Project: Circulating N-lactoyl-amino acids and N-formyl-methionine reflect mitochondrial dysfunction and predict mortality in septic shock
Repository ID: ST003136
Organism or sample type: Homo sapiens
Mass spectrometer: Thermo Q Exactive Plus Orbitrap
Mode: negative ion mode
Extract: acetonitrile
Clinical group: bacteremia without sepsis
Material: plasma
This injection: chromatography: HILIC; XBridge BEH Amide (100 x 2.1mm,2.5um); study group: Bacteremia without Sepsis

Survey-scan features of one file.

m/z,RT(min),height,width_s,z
813.070,4.78,7.4e4,4,-
305.039,4.78,6.5e4,5,-
588.144,4.78,5.7e4,5,-
407.070,4.78,5.6e4,6,-
447.009,4.78,5.5e4,8,-
606.083,4.78,5.4e4,5,-
106.044,4.78,4.8e4,6,-
123.902,4.78,4.7e4,49,-
166.013,4.78,3.6e4,7,-
107.050,4.78,3.6e4,5,-
208.061,4.78,3.3e4,7,-
460.986,4.78,2.7e4,8,-
280.009,4.78,2.5e4,6,-
93.035,4.78,2.5e4,7,-
264.035,4.80,5.7e5,11,1
360.130,4.80,3.8e5,5,1
140.023,4.80,1.7e5,8,-
445.012,4.80,1.3e5,9,-
281.957,4.80,6.8e4,7,-
361.007,4.80,4.7e4,12,-
114.934,4.80,4.7e4,14,-
242.985,4.80,4.4e4,47,-
119.050,4.80,3.4e4,5,-
138.020,4.80,3.4e4,31,-
118.005,4.80,3.0e4,34,-
443.046,4.80,2.7e4,6,-
94.972,4.80,2.2e4,30,-
159.103,4.80,2.0e4,14,-
71.014,4.82,4.9e5,6,-
736.130,4.82,4.4e5,5,1
102.064,4.82,7.4e4,53,-
752.104,4.82,7.4e4,5,-
280.084,4.82,7.1e4,7,-
526.213,4.82,6.3e4,5,2
404.990,4.82,6.3e4,12,-
299.968,4.82,5.7e4,13,-
304.978,4.82,4.7e4,6,-
484.172,4.82,3.8e4,7,-
122.033,4.82,3.1e4,18,-
142.041,4.82,2.3e4,14,-
191.020,4.84,2.5e5,11,-
513.141,4.84,1.9e5,6,-
147.030,4.84,1.7e5,38,-
880.187,4.84,1.6e5,5,-
547.083,4.84,1.2e5,6,-
529.144,4.84,8.9e4,5,-
171.066,4.84,6.2e4,9,-
343.995,4.84,5.9e4,15,-
589.067,4.84,4.3e4,6,-
553.091,4.84,3.5e4,5,-
162.049,4.84,3.3e4,5,-
94.030,4.84,3.2e4,33,-
263.018,4.84,3.1e4,9,-
195.906,4.84,2.9e4,12,-
150.055,4.86,4.8e5,6,-
296.135,4.86,3.4e5,7,-
200.968,4.86,3.1e5,5,-
362.065,4.86,2.9e5,5,-
389.084,4.86,2.8e5,6,-
483.148,4.86,2.5e5,6,1
426.014,4.86,2.4e5,5,-
384.047,4.86,2.1e5,6,-
194.906,4.86,1.9e5,17,-
136.007,4.86,1.8e5,6,-
112.937,4.86,1.7e5,6,-
278.981,4.86,1.5e5,9,-
175.025,4.86,1.4e5,5,-
134.028,4.86,1.3e5,6,-
200.986,4.86,1.3e5,8,-
408.091,4.86,1.2e5,6,-
221.951,4.86,1.2e5,11,-
80.965,4.86,1.0e5,7,-
430.073,4.86,9.4e4,9,-
181.948,4.86,6.8e4,17,-
364.044,4.86,6.4e4,6,-
277.074,4.86,5.7e4,7,-
191.108,4.86,4.8e4,17,-
88.988,4.86,4.6e4,7,-
490.094,4.86,3.8e4,8,-
99.926,4.86,2.7e4,12,-
134.895,4.88,6.8e5,6,-
198.075,4.88,4.5e5,7,-
136.891,4.88,2.6e5,5,-
678.106,4.88,1.3e5,6,-
477.112,4.88,1.0e5,5,-
106.041,4.88,7.8e4,51,-
220.971,4.88,7.5e4,8,-
135.895,4.88,6.8e4,6,-
489.058,4.88,6.8e4,5,-
92.928,4.88,5.1e4,12,-
94.925,4.88,4.3e4,11,-
212.060,4.88,3.6e4,5,-
114.936,4.88,3.1e4,46,-
329.029,4.90,6.1e5,6,1
249.022,4.90,5.5e5,6,-
227.961,4.90,4.4e5,5,-
326.108,4.90,2.4e5,11,-
339.092,4.90,2.0e5,12,-
130.051,4.90,2.0e5,6,-
192.029,4.90,1.9e5,8,-
